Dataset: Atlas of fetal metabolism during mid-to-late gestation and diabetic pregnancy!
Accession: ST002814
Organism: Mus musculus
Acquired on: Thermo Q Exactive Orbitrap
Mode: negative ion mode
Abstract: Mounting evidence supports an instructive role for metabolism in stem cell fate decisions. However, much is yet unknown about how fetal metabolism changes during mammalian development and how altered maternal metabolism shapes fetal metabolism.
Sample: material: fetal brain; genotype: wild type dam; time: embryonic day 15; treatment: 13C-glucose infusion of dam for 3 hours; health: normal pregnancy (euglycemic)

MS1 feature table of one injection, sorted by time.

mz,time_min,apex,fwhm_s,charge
453.1203,6.71,4.5e4,12,-
285.5354,6.71,4.4e4,19,-
139.9829,6.71,4.4e4,25,-
269.0138,6.71,4.3e4,22,-
358.1244,6.71,3.4e4,25,-
337.0399,6.71,3.3e4,25,-
317.1075,6.71,2.4e4,13,-
223.0673,6.77,2.3e5,16,-
286.9109,6.77,1.9e5,25,-
118.0835,6.77,1.6e5,16,-
294.9922,6.77,1.4e5,41,-
178.0051,6.77,1.4e5,13,-
118.0638,6.77,1.3e5,22,-
381.0297,6.77,1.2e5,25,-
209.9328,6.77,1.1e5,25,-
300.0008,6.77,1.1e5,16,-
131.0446,6.77,1.0e5,22,-
185.0110,6.77,1.0e5,19,-
225.0642,6.77,9.8e4,19,-
247.0394,6.77,9.3e4,16,-
262.0732,6.77,8.9e4,13,-
288.9080,6.77,8.7e4,22,-
346.0063,6.77,8.6e4,22,-
372.9693,6.77,7.9e4,29,-
321.0479,6.77,7.6e4,19,-
206.0480,6.77,7.4e4,22,-
176.0550,6.77,7.2e4,19,-
263.0875,6.77,7.2e4,16,-
423.9834,6.77,7.0e4,19,-
228.0266,6.77,6.9e4,13,-
311.1073,6.77,6.3e4,13,-
418.1106,6.77,6.2e4,22,-
339.0729,6.77,6.2e4,13,-
220.0570,6.77,6.1e4,16,-
154.0261,6.77,5.6e4,13,-
295.0540,6.77,5.5e4,13,-
344.0739,6.77,5.5e4,13,-
232.9234,6.77,5.0e4,19,-
211.9299,6.77,4.7e4,22,-
293.9961,6.77,4.5e4,32,-
132.0286,6.77,4.4e4,19,-
132.0650,6.77,4.4e4,16,-
382.9942,6.77,4.1e4,19,-
363.0212,6.77,3.9e4,16,-
381.0830,6.77,3.8e4,13,-
72.9916,6.77,3.7e4,29,-
434.0591,6.77,3.5e4,13,-
246.0187,6.77,3.3e4,25,-
313.0029,6.77,3.1e4,25,-
94.9913,6.77,2.9e4,95,-
288.9919,6.77,2.6e4,25,-
247.0029,6.77,2.3e4,19,-
164.9536,6.77,2.0e4,144,-
300.1288,6.82,2.4e5,16,-
385.1142,6.82,2.3e5,16,1
170.9954,6.82,2.1e5,28,-
395.0109,6.82,2.0e5,16,-
72.0076,6.82,1.9e5,19,-
193.0120,6.82,1.8e5,13,-
74.0232,6.82,1.8e5,19,-
195.1218,6.82,1.3e5,25,-
369.0146,6.82,1.3e5,16,-
270.0279,6.82,1.1e5,25,-
276.0939,6.82,1.1e5,16,-
244.0219,6.82,1.1e5,22,-
308.1144,6.82,1.0e5,13,-
198.0599,6.82,1.0e5,19,-
158.0420,6.82,9.8e4,16,-
195.0188,6.82,9.3e4,22,-
321.0957,6.82,9.2e4,38,-
195.0793,6.82,9.0e4,22,-
187.0904,6.82,8.8e4,22,-
318.0112,6.82,7.8e4,16,-
274.1764,6.82,7.1e4,16,-
319.0023,6.82,6.7e4,16,-
195.0094,6.82,6.5e4,13,-
247.0494,6.82,6.0e4,16,-
384.1181,6.82,5.9e4,16,-
209.9878,6.82,5.9e4,32,-
321.0001,6.82,5.2e4,13,-
245.0060,6.82,5.2e4,38,-
140.0313,6.82,5.0e4,13,-
216.0498,6.82,5.0e4,19,-
182.0208,6.82,4.7e4,13,-
222.0234,6.82,4.3e4,16,-
209.0653,6.82,3.8e4,19,-
373.0973,6.82,3.5e4,13,-
179.0180,6.82,3.4e4,22,-
195.0317,6.82,3.3e4,16,-
384.0771,6.82,3.3e4,13,-
331.0707,6.82,3.2e4,13,-
344.1085,6.82,3.1e4,16,-
482.1153,6.82,3.0e4,13,-
353.0349,6.82,2.0e4,19,-
377.0005,6.87,2.6e5,19,-
142.9969,6.87,2.4e5,43,-
399.0934,6.87,2.3e5,16,-
146.0442,6.87,1.9e5,19,-
391.1079,6.87,1.9e5,16,-
118.0148,6.87,1.7e5,10,-
